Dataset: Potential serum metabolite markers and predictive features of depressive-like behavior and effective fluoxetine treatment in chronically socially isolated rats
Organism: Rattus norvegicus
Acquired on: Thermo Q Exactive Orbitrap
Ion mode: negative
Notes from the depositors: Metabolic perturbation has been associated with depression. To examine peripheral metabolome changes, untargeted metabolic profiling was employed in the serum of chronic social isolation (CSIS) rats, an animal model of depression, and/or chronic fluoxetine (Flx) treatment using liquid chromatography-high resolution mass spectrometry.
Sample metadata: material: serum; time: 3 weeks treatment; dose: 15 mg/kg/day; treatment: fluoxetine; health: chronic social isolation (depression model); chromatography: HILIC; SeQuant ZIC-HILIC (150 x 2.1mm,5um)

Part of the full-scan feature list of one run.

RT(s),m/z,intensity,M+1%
934,144.960,3.0e4,-
938,61.988,5.3e5,-
938,244.130,6.6e4,-
938,77.016,1.1e4,-
941,75.009,3.9e5,-
941,134.866,2.1e5,-
941,302.147,1.9e5,-
941,284.162,1.6e4,-
941,147.940,1.0e4,-
941,207.919,9.2e3,-
941,232.976,9.0e3,-
941,163.909,8.0e3,-
944,132.869,3.4e5,-
944,145.099,9.1e4,-
944,155.875,8.5e4,-
944,157.873,4.8e4,-
948,129.057,3.9e5,-
948,118.905,1.8e5,-
948,172.110,1.5e5,-
948,178.921,7.0e4,-
948,89.035,2.3e4,-
948,216.894,1.9e4,-
948,87.008,1.6e4,-
948,141.869,1.4e4,-
948,241.917,9.6e3,-
948,568.363,8.7e3,-
951,160.843,3.6e5,-
951,89.022,3.2e5,-
951,116.908,1.7e5,-
951,164.837,1.1e5,-
951,187.862,8.9e4,-
951,201.125,7.6e4,-
951,98.957,6.6e4,-
951,120.902,6.4e4,-
951,189.859,4.7e4,-
951,164.948,3.7e4,-
951,297.120,3.2e4,-
951,216.910,3.0e4,-
951,214.898,2.8e4,-
951,158.848,2.6e4,-
951,159.880,2.2e4,-
951,196.885,2.0e4,-
951,208.974,1.8e4,-
951,161.877,1.6e4,-
951,143.866,1.3e4,-
951,186.930,1.2e4,-
951,183.849,1.2e4,-
951,152.896,1.2e4,-
951,230.115,1.0e4,-
951,192.933,9.5e3,-
951,68.996,9.1e3,-
951,254.917,9.0e3,-
951,334.880,8.1e3,-
954,187.121,4.6e5,6
954,126.937,4.1e5,3
954,274.141,3.0e5,-
954,231.932,1.9e5,-
954,203.104,7.9e4,-
954,188.950,6.0e4,-
954,202.120,5.1e4,-
954,203.937,2.8e4,-
954,115.022,2.1e4,-
954,185.013,2.1e4,-
954,255.108,1.9e4,-
954,100.005,1.9e4,-
954,128.054,1.1e4,-
954,229.937,9.9e3,-
954,218.983,8.7e3,-
958,89.003,7.4e4,-
958,72.993,3.7e4,-
961,75.009,4.2e5,-
961,114.991,1.8e4,-
964,110.074,3.8e5,-
964,274.012,6.6e4,-
964,162.895,2.9e4,-
964,290.037,1.7e4,-
964,243.958,1.5e4,-
964,158.047,8.1e3,-
968,331.114,6.0e5,11
968,222.050,4.7e5,7
968,318.143,4.4e5,-
968,162.071,4.2e5,-
968,217.058,2.0e5,6
968,253.987,1.9e5,-
968,136.053,1.7e5,-
968,340.125,1.5e5,-
968,93.047,1.5e5,-
968,147.031,1.0e5,-
968,89.048,8.0e4,-
968,108.058,8.0e4,-
968,363.051,7.6e4,-
968,231.061,7.1e4,-
968,100.058,5.9e4,-
968,109.042,5.6e4,-
968,163.067,5.3e4,-
968,282.005,5.1e4,-
968,294.990,4.5e4,-
968,508.165,4.2e4,-
968,399.101,4.1e4,-
968,209.998,3.3e4,-
968,165.079,3.1e4,-
968,262.998,3.0e4,-
968,268.043,2.6e4,-
968,115.005,2.3e4,-
968,248.051,1.7e4,-
968,176.045,1.7e4,-
968,103.005,1.6e4,-
968,232.932,1.6e4,-
968,252.030,1.1e4,-
968,125.037,8.9e3,-
971,135.031,2.7e5,-
971,118.082,1.9e5,-
971,162.077,1.8e5,-
971,133.015,1.8e5,-
971,131.073,1.5e5,-
971,71.014,1.1e5,-
971,190.040,6.7e4,-
971,154.014,6.0e4,-
971,154.011,4.2e4,-
971,268.055,4.1e4,-
971,244.094,4.0e4,-
971,192.037,3.4e4,-
971,216.136,3.2e4,-
971,284.002,3.1e4,-
971,226.070,2.8e4,-
971,315.966,2.2e4,-
971,72.009,2.1e4,-
971,188.057,1.6e4,-
971,148.920,1.5e4,-
971,84.944,1.2e4,-
971,127.005,1.0e4,-
971,157.088,9.9e3,-
971,114.935,8.0e3,-
974,103.041,5.8e5,-
974,75.009,4.6e5,-
974,129.057,4.1e5,-
974,212.021,5.8e4,-
974,379.050,3.4e4,-
974,316.115,2.3e4,-
974,214.018,1.8e4,-
974,89.041,1.8e4,-
974,775.362,1.4e4,-
974,110.037,9.3e3,-
974,99.927,8.8e3,-
977,239.040,1.1e5,-
977,334.125,1.2e4,-
977,123.021,1.0e4,-
981,174.003,1.4e5,-
981,266.076,4.7e4,-
981,89.016,3.2e4,-
981,135.077,1.6e4,-
984,201.039,2.7e5,5
984,153.032,1.0e4,-
987,173.097,4.0e5,-
987,173.095,2.1e5,-
987,319.034,1.8e5,-
987,269.088,1.5e5,-
987,131.088,1.5e5,-
987,403.230,1.2e5,-
987,209.082,1.2e5,-
987,173.093,9.4e4,-
987,447.141,6.9e4,-
987,285.118,6.5e4,-
987,383.192,5.0e4,-
987,611.361,4.9e4,-
987,584.323,4.8e4,-
987,303.062,3.5e4,-
987,157.052,2.6e4,-
987,328.174,2.6e4,-
987,194.083,2.5e4,-
987,128.046,2.4e4,-
987,309.079,2.3e4,-
987,185.119,1.7e4,-
987,141.057,1.3e4,-
990,521.327,5.9e5,18
990,263.136,3.5e5,7
990,132.081,1.9e5,-
990,357.224,1.9e5,-
990,369.198,1.9e5,-
990,695.440,1.7e5,-
990,182.110,1.6e5,-
990,273.029,1.5e5,-
990,114.057,1.4e5,-
990,577.342,1.1e5,-
990,437.248,1.0e5,-
990,741.446,1.0e5,-
990,229.118,6.9e4,-
990,531.335,6.8e4,-
990,165.090,6.8e4,-
990,182.116,5.4e4,-
990,112.089,5.3e4,-
990,178.052,4.4e4,-
990,129.021,3.8e4,-
990,251.100,3.5e4,-
990,236.100,3.5e4,-
990,287.085,2.6e4,-
990,410.211,2.4e4,-
990,90.026,2.2e4,-
990,119.026,1.9e4,-
990,77.016,1.7e4,-
